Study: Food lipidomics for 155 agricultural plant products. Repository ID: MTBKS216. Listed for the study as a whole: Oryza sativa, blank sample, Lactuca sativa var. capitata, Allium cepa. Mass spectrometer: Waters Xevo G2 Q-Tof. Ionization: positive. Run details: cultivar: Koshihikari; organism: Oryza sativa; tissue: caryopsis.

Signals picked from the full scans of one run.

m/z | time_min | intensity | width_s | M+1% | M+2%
260.146 | 1.46 | 1.2e3 | 13 | - | -
241.145 | 1.46 | 1.0e3 | 3 | - | -
197.151 | 1.46 | 7.9e2 | 6 | - | -
223.133 | 1.46 | 7.7e2 | 8 | - | -
251.124 | 1.46 | 6.1e2 | 2 | - | -
255.191 | 1.46 | 5.9e2 | 7 | - | -
211.096 | 1.47 | 1.1e3 | 15 | - | -
213.110 | 1.47 | 1.1e3 | 2 | - | -
288.182 | 1.47 | 9.5e2 | 2 | - | -
185.116 | 1.47 | 8.4e2 | 3 | - | -
197.155 | 1.47 | 7.0e2 | 30 | - | -
271.156 | 1.47 | 6.2e2 | 10 | - | -
199.099 | 1.47 | 6.0e2 | 8 | - | -
241.141 | 1.47 | 1.8e3 | 6 | - | -
251.160 | 1.47 | 1.3e3 | 4 | - | -
239.128 | 1.47 | 1.3e3 | 4 | - | -
171.106 | 1.47 | 8.5e2 | 4 | - | -
267.117 | 1.47 | 6.6e2 | 5 | - | -
207.137 | 1.47 | 6.6e2 | 5 | - | -
297.247 | 1.47 | 6.6e2 | 6 | - | -
146.982 | 1.49 | 1.0e3 | 9 | - | -
215.021 | 1.49 | 6.4e2 | 5 | - | -
494.323 | 1.50 | 1.6e3 | 8 | - | -
335.201 | 1.50 | 1.0e3 | 6 | - | -
245.138 | 1.50 | 9.8e2 | 22 | - | -
274.161 | 1.50 | 7.1e2 | 4 | - | -
171.098 | 1.50 | 7.0e2 | 11 | - | -
333.182 | 1.50 | 6.2e2 | 5 | - | -
181.122 | 1.52 | 7.7e2 | 7 | - | -
239.162 | 1.52 | 6.3e2 | 7 | - | -
237.113 | 1.52 | 6.0e2 | 7 | - | -
494.316 | 1.53 | 1.5e3 | 6 | - | -
111.086 | 1.53 | 6.3e2 | 5 | - | -
113.063 | 1.53 | 6.2e2 | 7 | - | -
228.197 | 1.54 | 1.7e3 | 64 | - | -
151.100 | 1.54 | 9.6e2 | 5 | - | -
181.086 | 1.54 | 8.5e2 | 8 | - | -
139.113 | 1.54 | 6.5e2 | 8 | - | -
225.187 | 1.54 | 6.3e2 | 5 | - | -
185.117 | 1.55 | 1.3e3 | 8 | - | -
391.283 | 1.55 | 8.7e2 | 29 | - | -
255.156 | 1.55 | 8.7e2 | 7 | - | -
225.144 | 1.55 | 7.9e2 | 4 | - | -
482.336 | 1.56 | 1.2e3 | 4 | - | -
280.164 | 1.56 | 1.0e3 | 10 | - | -
141.092 | 1.56 | 9.5e2 | 19 | - | -
271.188 | 1.56 | 8.1e2 | 13 | - | -
215.125 | 1.56 | 7.8e2 | 7 | - | -
281.172 | 1.56 | 7.7e2 | 2 | - | -
262.163 | 1.57 | 8.9e2 | 10 | - | -
235.137 | 1.57 | 6.9e2 | 9 | - | -
195.123 | 1.57 | 6.5e2 | 8 | - | -
255.121 | 1.57 | 5.9e2 | 7 | - | -
213.149 | 1.58 | 8.7e2 | 7 | - | -
243.122 | 1.58 | 5.9e2 | 13 | - | -
487.284 | 1.58 | 1.3e3 | 4 | - | -
321.240 | 1.58 | 1.2e3 | 3 | - | -
199.168 | 1.58 | 8.8e2 | 3 | - | -
263.242 | 1.58 | 7.9e2 | 4 | - | -
295.186 | 1.58 | 7.4e2 | 8 | - | -
300.290 | 1.58 | 7.4e2 | 2 | - | -
267.146 | 1.58 | 6.6e2 | 6 | - | -
139.054 | 1.58 | 6.4e2 | 3 | - | -
228.200 | 1.59 | 1.5e3 | 6 | - | -
171.148 | 1.59 | 1.1e3 | 20 | - | -
197.119 | 1.59 | 1.0e3 | 15 | - | -
271.152 | 1.59 | 9.3e2 | 4 | - | -
317.212 | 1.59 | 6.3e2 | 4 | - | -
193.124 | 1.59 | 6.2e2 | 11 | - | -
270.256 | 1.59 | 6.1e2 | 4 | - | -
225.112 | 1.60 | 1.3e3 | 15 | - | -
522.356 | 1.60 | 1.2e3 | 4 | - | -
255.160 | 1.60 | 1.2e3 | 9 | - | -
227.203 | 1.60 | 9.8e2 | 36 | - | -
197.113 | 1.60 | 9.3e2 | 6 | - | -
187.100 | 1.60 | 8.2e2 | 5 | - | -
283.157 | 1.60 | 7.7e2 | 9 | - | -
179.108 | 1.60 | 6.4e2 | 3 | - | -
482.326 | 1.61 | 1.2e3 | 4 | - | -
155.105 | 1.61 | 1.2e3 | 6 | - | -
211.098 | 1.61 | 7.4e2 | 7 | - | -
296.233 | 1.61 | 7.0e2 | 4 | - | -
318.188 | 1.61 | 6.7e2 | 8 | - | -
229.144 | 1.63 | 1.6e3 | 22 | - | -
293.175 | 1.63 | 7.3e2 | 4 | - | -
195.138 | 1.64 | 1.0e3 | 13 | - | -
201.110 | 1.64 | 8.1e2 | 3 | - | -
237.150 | 1.64 | 6.5e2 | 12 | - | -
237.189 | 1.64 | 6.0e2 | 7 | - | -
102.090 | 1.64 | 6.0e2 | 3 | - | -
253.145 | 1.65 | 9.1e2 | 7 | - | -
225.145 | 1.65 | 8.3e2 | 8 | - | -
241.147 | 1.65 | 6.9e2 | 9 | - | -
260.151 | 1.65 | 1.4e3 | 33 | - | -
251.187 | 1.65 | 9.5e2 | 8 | - | -
239.130 | 1.65 | 9.1e2 | 8 | - | -
403.226 | 1.65 | 8.9e2 | 5 | - | -
478.309 | 1.65 | 8.0e2 | 5 | - | -
288.177 | 1.65 | 7.0e2 | 4 | - | -
109.067 | 1.65 | 6.1e2 | 4 | - | -
